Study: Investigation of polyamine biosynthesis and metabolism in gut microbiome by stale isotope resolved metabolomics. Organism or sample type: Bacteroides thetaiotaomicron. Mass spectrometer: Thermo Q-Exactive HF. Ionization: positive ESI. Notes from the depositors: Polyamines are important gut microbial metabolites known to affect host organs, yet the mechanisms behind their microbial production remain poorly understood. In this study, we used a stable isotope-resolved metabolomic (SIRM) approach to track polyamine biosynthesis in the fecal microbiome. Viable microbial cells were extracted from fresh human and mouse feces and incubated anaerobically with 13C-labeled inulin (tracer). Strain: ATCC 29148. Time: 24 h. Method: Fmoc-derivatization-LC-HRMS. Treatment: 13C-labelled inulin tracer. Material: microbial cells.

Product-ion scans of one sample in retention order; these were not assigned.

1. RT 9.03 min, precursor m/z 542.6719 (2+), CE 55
179.0858 100
178.0779 40
273.0435 26
241.0537 22
180.0891 11
292.1009 10
259.0645 9
255.0331 7
114.0553 6
324.0909 6
291.0540 6
271.0643 6
394.0963 6
116.0709 5
253.0537 5

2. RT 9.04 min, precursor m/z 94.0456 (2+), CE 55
148.9689 100
67.0550 69
130.9585 59
121.9581 55
71.0298 49
91.0018 49
53.0394 37
150.9658 36
91.0547 35
105.0452 33
92.0002 23
171.9854 20
102.5099 19
81.9965 19
71.5305 18
80.0350 18
66.0077 17
123.9549 16
65.9990 16
68.6335 16
77.6263 15
75.3666 15
84.7878 15
83.8497 15
50.6012 14
117.1073 14
89.1967 14
68.6763 14

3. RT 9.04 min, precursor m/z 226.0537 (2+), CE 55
179.0859 100
178.0779 45
128.0022 26
176.0232 22
146.0126 19
158.0127 17
180.0891 15
56.9656 8

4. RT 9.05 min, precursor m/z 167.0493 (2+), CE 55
165.0701 100
152.0622 45
84.9603 37
55.9353 11
128.9510 10
202.9180 9
113.9642 6
194.0730 5
146.9616 5

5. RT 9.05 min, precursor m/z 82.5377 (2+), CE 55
56.9656 100
71.0299 39
67.5106 20
55.0551 16
80.0350 11
76.5158 10
82.5377 8
100.0249 6
79.0185 6
77.8638 6
58.5055 5
88.0238 5
71.6710 5
78.0288 4
132.7885 4
100.5824 4
74.6905 4

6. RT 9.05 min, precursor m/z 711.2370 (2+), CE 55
179.0858 100
178.0779 37
273.0436 28
241.0538 23
292.1011 15
180.0891 11
114.0554 9
253.0538 8
324.0907 8
255.0331 8
259.0646 8
271.0644 7
394.0966 7
291.0542 6
116.0710 5
310.1118 5
322.1120 5
376.0859 4

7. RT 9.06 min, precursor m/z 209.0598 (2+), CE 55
179.0858 100
178.0779 45
172.0283 33
154.0177 32
181.0649 31
56.9656 15
180.0891 15
190.0388 13
153.0700 10
136.0071 7
70.0659 5
188.0232 5
209.0601 4

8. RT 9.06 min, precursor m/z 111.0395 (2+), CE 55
105.5367 100
69.0707 97
70.9426 97
88.0047 87
96.5313 80
105.0037 74
206.4115 73
68.9979 67
125.3270 62
147.7950 56
74.5817 55
115.9644 54
69.9760 54
58.6253 54
82.1369 53
74.9553 48
56.8546 48
61.8694 45

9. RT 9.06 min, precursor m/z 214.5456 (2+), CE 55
179.0860 100
178.0779 84
144.0334 83
70.0659 65
166.0783 51
167.0862 42
104.0533 42
165.0700 35
153.0386 34
56.9656 28
194.0728 27
155.5412 23
135.0281 20
159.1170 19
195.0805 19
269.0485 19
130.0359 19
177.0698 17
180.0891 17
287.0591 14
144.5349 13
145.1011 11
205.0760 11
131.0858 11
128.0022 11
139.0412 10
206.6594 10
206.6488 10

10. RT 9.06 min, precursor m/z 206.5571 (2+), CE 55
179.0862 100
178.0779 72
128.0020 30
146.0126 26
180.0892 25
176.0229 20
56.9656 16
133.1012 13
105.0704 12
95.0860 12
147.1169 11
158.0126 11
115.9644 11
166.0778 10
119.0857 9
165.0700 8
93.0703 7
107.0858 7
81.0706 6
169.0284 6
177.0699 5
189.1637 5
109.1014 5
88.0221 5
193.0052 5
149.1324 5
154.9080 5
137.9050 5

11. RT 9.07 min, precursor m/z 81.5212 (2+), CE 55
56.9656 100
67.5106 17
79.0550 14
76.5159 13
71.0299 11
79.0185 9
58.5055 7
54.0347 7
53.0394 4

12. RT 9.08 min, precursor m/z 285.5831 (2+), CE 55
179.0859 100
178.0779 75
172.0283 23
190.0388 18
154.0177 17
56.9656 17
180.0892 11
208.0493 6
188.0230 6
202.5933 5
304.8675 4

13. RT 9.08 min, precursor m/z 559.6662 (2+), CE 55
179.0858 100
178.0779 46
273.0436 33
241.0537 30
180.0891 11
259.0644 11
255.0329 9
253.0538 8
271.0641 8
291.0540 7
292.1007 6
250.0056 5

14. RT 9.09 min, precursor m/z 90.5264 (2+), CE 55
113.9642 100
87.0047 31
131.9743 28
56.9657 27
115.9647 20
68.6749 16
72.9380 15
66.0097 14
65.0395 14
74.5751 13
126.3363 12
125.5049 12
71.4331 12
66.1142 12
112.8391 12
166.4587 12
74.5144 12
71.5163 11
98.3830 11
71.5270 10
164.2332 10
50.4702 10

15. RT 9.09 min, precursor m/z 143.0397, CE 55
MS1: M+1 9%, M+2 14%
138.0343 100
97.0082 98
120.0239 68
84.9603 65
78.9978 22
72.9379 13
113.9643 12
102.9706 12
70.0660 11
102.0135 10
84.9629 10
56.9431 9
66.0742 7
125.8438 7
60.9874 7
91.0779 6
67.9703 6
68.8935 6
59.0388 6
68.0296 6

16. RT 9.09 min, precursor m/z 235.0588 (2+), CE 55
179.0860 100
144.0334 92
178.0781 56
167.0861 54
165.0703 44
56.9656 41
134.0394 38
166.0784 38
153.0384 34
269.0488 30
155.5412 28
195.0812 25
194.0728 23
180.0889 20
287.0594 20
61.0115 19
135.0283 17
57.0708 16
273.0437 16
144.5353 15
105.0704 12
132.0240 12
241.0537 12
139.0411 11
205.0761 11
130.0359 10
116.0292 8
172.0291 8

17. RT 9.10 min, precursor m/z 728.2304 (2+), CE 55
179.0858 100
178.0779 39
273.0436 28
241.0538 22
292.1009 13
180.0891 11
259.0645 9
324.0907 9
394.0966 9
271.0644 8
255.0328 7
165.0702 7
114.0553 7
253.0536 6
291.0540 6
308.0737 5
202.4353 5
322.1117 4
322.0533 4

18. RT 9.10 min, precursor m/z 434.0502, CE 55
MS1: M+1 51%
179.0857 100
178.0779 32
165.9748 17
135.9820 10
180.0891 9
165.0701 6
211.9803 5
126.9276 5
70.0659 4

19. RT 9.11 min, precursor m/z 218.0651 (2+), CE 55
179.0860 100
178.0779 49
180.0891 28
141.9951 23
203.2430 14
160.0061 10
304.8802 10
70.0660 8
186.9611 7
177.0702 7
72.9380 7
114.0555 6
204.9720 5
241.0156 5
203.2317 5
105.0706 5
205.0761 4
68.0504 4

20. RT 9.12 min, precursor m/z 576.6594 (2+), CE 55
179.0859 100
178.0779 48
241.0537 14
273.0436 14
180.0891 12
271.0641 5
253.0539 5
250.0059 5
259.0642 4
255.0331 4
224.0264 4

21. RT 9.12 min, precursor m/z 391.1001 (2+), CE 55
179.0860 100
178.0780 68
180.0892 14
273.0435 11
241.0538 11
56.9656 9
165.0701 9
224.0266 6
149.0235 6
203.3351 5
206.0157 5
271.0652 4
255.0330 4

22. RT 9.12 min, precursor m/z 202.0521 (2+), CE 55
179.0859 100
178.0779 55
128.0021 31
146.0126 25
176.0232 19
180.0891 16
158.0127 14
56.9656 5
156.0507 5
169.0286 4

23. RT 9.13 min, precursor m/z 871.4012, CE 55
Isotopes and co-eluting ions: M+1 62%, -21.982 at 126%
195.0743 100
439.1955 99
292.1270 91
179.0859 88
536.2484 57
178.0779 40
393.1899 34
304.8653 25
70.0660 23
249.0850 22
290.1115 21
461.1840 15
291.1430 14
382.1741 14
285.1218 14
198.0528 13
138.0527 13
342.1427 12
537.2504 11
149.0689 11
492.2587 11
336.1687 9
310.1166 9
421.1851 9
349.1487 9
246.1214 9
362.1681 8
348.1411 8

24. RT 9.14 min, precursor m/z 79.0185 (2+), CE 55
56.9657 100
95.0496 46
72.9379 34
113.9642 33
79.0220 27
145.8556 23
90.9482 21
147.2410 21
72.8051 21
74.2199 21
71.2462 20
108.5402 20
89.2090 20
105.0451 19
141.5643 19
68.4585 18
52.7991 18

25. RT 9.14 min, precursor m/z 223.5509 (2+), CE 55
179.0859 100
178.0780 37
128.0022 26
176.0232 25
180.0892 21
146.0127 20
158.0127 18
93.0705 13
56.9656 10
199.0391 6
165.0547 5
121.0653 5

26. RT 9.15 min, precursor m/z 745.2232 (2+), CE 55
179.0858 100
178.0779 44
273.0436 17
241.0539 16
180.0890 11
271.0646 7
292.1010 6
253.0540 6
255.0330 6
114.0554 6
291.0542 5
394.0962 4
259.0652 4

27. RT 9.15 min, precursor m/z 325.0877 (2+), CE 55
179.0859 100
178.0780 50
180.0891 12
56.9657 11
107.0860 5
135.0807 5
241.0544 4

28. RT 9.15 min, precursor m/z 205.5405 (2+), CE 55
179.0861 100
178.0780 66
128.0022 32
146.0127 31
176.0232 22
149.0237 20
180.0891 16
158.0129 14
56.9656 13
169.0286 7
105.0704 6
113.9643 6

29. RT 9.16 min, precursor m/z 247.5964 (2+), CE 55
179.0860 100
107.0860 68
135.0807 59
56.9657 46
178.0780 33
180.0892 23
176.0233 18
128.0022 18
158.0127 17
98.9759 17
128.9863 14
123.0388 14
116.9864 13
146.0126 13
146.9967 12
202.1782 10
119.0861 10
91.0550 9
158.9967 8
110.9758 7
105.0704 7
84.9604 7
173.0125 7
108.0894 7
134.9968 7
304.8766 6
143.0020 5
114.0337 5

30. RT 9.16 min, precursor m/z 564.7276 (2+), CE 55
179.0859 100
178.0780 48
180.0891 16
330.1129 8
202.8108 5

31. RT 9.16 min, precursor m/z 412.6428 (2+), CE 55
179.0859 100
178.0780 60
119.0859 20
161.0124 15
143.0018 15
180.0892 13
241.0539 7
98.9759 7
273.0435 7
116.9861 6
133.0651 6

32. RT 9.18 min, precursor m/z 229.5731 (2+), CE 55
179.0858 100
178.0779 33
172.0283 28
154.0177 20
56.9656 14
190.0389 14
180.0891 12
70.0659 9
208.0494 5

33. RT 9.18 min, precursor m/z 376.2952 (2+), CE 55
57.0707 100
302.1864 68
130.0865 67
209.1286 60
273.0435 59
283.2633 49
241.0537 45
81.0705 44
73.0291 43
292.2021 43
102.0918 40
275.1753 40
179.0863 36
123.1171 36
293.1862 29
218.1290 28
84.0814 27
178.0779 18
259.0641 18
255.0333 18
126.0552 18
125.0712 16
340.3212 14
291.0541 14
180.0894 12
208.1448 11
284.2669 10
219.1127 10

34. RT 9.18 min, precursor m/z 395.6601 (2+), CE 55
179.0858 100
178.0779 50
86.0971 13
180.0890 13
129.1025 11
119.0858 8
330.1124 5
273.0434 4
112.0762 4

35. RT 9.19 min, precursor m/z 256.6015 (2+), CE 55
95.0860 100
107.0860 89
81.0705 81
67.0550 76
179.0864 67
69.0706 65
135.0805 62
133.0649 57
178.0777 57
56.9656 56
105.0702 41
83.0860 36
304.8748 35
57.0707 33
119.0860 33
144.0330 32
205.8126 29
55.0550 27
109.1014 26
91.0547 23
72.9379 23
232.9212 21
68.5874 21
84.0814 21
68.6605 21
97.1015 19
56.0503 19
448.9554 17

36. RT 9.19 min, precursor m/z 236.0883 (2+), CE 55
179.0858 100
178.0778 76
107.0859 53
134.0392 51
202.3175 47
56.9656 45
304.8719 30
135.0805 29
172.0282 16
132.0238 15
186.0440 15
220.1250 15
116.0289 15
61.0115 14
91.0547 14
180.0890 14
105.0702 14
190.0385 12
57.0707 12
213.0705 12
193.1018 12
83.9764 11
119.0859 10
195.0602 10
191.0859 10
154.0178 9
98.9759 9
165.0702 9

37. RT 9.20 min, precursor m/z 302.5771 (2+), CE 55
179.0858 100
178.0778 69
56.9656 18
202.9588 17
165.0702 13
180.0892 9
304.8794 7
146.0125 7
88.0762 4
130.0177 4

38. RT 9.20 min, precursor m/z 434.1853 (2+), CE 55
179.0858 100
119.0859 60
165.9748 25
178.0779 22
180.0892 15
211.9803 15
120.0892 13
135.9820 11
107.0859 11
143.0019 8
135.0807 8
161.0125 8
168.9744 7
203.0227 6
144.0256 6
98.9759 6
185.0125 5
69.0343 5
137.9975 5
108.9170 5
116.9863 5

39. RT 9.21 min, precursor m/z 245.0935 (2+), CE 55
161.9672 100
120.0811 59
70.0659 33
154.0738 25
143.9566 23
184.9835 22
98.0605 22
179.0861 20
178.0778 14
127.9795 12
198.1278 9
204.5640 9
143.0731 8
304.8812 6
172.1125 6
204.5524 5
217.1332 5
95.0860 5
218.0970 4
180.0892 4
175.9822 4

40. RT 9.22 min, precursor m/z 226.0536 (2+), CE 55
179.0858 100
178.0779 42
128.0021 29
176.0232 23
146.0126 19
158.0126 18
180.0891 16
56.9656 12
107.0860 11
135.0806 8
109.9917 4
199.0393 4

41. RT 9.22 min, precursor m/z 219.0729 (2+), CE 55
179.0858 100
107.0860 63
178.0779 42
211.0817 40
203.1433 34
180.0891 28
203.0266 28
304.8691 28
135.0806 23
193.0714 18
91.0548 18
203.0384 15
165.0701 15
56.9656 14
105.0703 14
131.0191 13
121.1012 12
235.0817 12
93.0703 10
55.0550 10
205.0760 10
98.0604 8
371.2899 8
95.0491 8
109.0652 7
241.0160 7
119.0191 7
177.0710 7

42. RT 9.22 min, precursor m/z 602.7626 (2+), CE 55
179.0858 100
119.0859 63
178.0779 51
338.0809 14
180.0890 13
107.0860 11
330.1126 11
356.0916 9
135.0808 8
143.0018 8
161.0123 7
229.0500 7
340.0973 6
91.0548 6
312.1016 5
98.9759 5

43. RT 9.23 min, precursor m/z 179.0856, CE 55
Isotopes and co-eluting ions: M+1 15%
179.0859 100
177.0700 3

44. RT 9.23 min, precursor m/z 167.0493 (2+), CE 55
84.9603 100
165.0701 79
151.0629 77
152.0614 24
102.9708 22
120.0812 14
120.9813 8
55.9352 8
203.7859 8
56.9656 8
125.9540 7
128.9509 6
150.0552 6
304.8644 5
125.9865 5
194.0729 5
113.9641 5
144.0333 4
93.0705 4
72.9377 4

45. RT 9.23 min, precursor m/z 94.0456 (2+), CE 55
148.9690 100
130.9585 63
91.0017 60
121.9582 51
150.9659 28
67.0551 28
132.9556 27
92.0003 26
71.0299 25
123.9552 24
91.0550 24
171.9852 22
80.0352 20
53.0395 20
173.9825 17
102.5096 15
81.9966 13
77.0393 11
139.9689 11
139.1295 11
74.3616 11
68.5115 11
80.9681 10
55.0552 10
71.3574 9
112.6150 9
157.2079 9
103.5081 9

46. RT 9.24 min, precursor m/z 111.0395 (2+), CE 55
96.5315 100
70.9426 86
206.5852 64
105.5365 43
97.0102 42
105.0037 42
88.0049 40
55.0552 36
69.0707 36
69.0345 35
68.6203 35
88.9530 33
71.4501 30
77.6141 30
71.4345 29
78.9951 28
108.8084 28
65.8109 27
61.0682 27
68.4934 27
58.0449 26
69.7078 25
68.5845 25
119.0364 25
63.2493 24
128.1049 24
117.0133 24
138.7154 23

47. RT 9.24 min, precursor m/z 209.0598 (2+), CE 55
179.0858 100
178.0779 45
181.0650 44
56.9656 20
172.0283 18
154.0177 15
153.0701 14
180.0891 7
190.0388 6
209.0601 6

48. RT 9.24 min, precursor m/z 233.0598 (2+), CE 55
179.0859 100
178.0779 73
130.0654 39
261.0551 20
180.0891 17
243.0444 15
241.0536 13
273.0435 11
215.0496 10
56.9656 10
159.0919 7
255.0328 6
192.0334 5
132.0809 5
204.6034 5
233.0596 4
105.0702 4

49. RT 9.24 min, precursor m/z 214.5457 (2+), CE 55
179.0859 100
178.0779 67
104.0533 31
70.0658 17
180.0892 16
56.9656 10
144.0335 8
91.0549 8
61.0114 7
130.0655 7
122.9410 7
131.0860 7
265.5157 6
56.6999 6
65.9234 6
154.9176 6
165.0702 6
378.4824 5
196.2855 5
81.0302 5
95.0859 5
182.0573 5
118.6497 5
63.4599 5
159.1175 5
60.9245 5
158.0967 5
251.2296 5

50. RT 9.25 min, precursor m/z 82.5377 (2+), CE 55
56.9656 100
71.0299 33
67.5106 16
55.0551 15
76.5159 14
80.0352 12
100.0250 10
82.5378 9
79.0186 7
88.0240 5

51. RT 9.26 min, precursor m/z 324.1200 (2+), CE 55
179.0857 100
178.0779 38
135.0805 12
107.0860 12
56.9656 11
205.4914 8
180.0890 8
304.8727 7
241.0535 6
273.0438 6
84.9603 6
81.0706 4
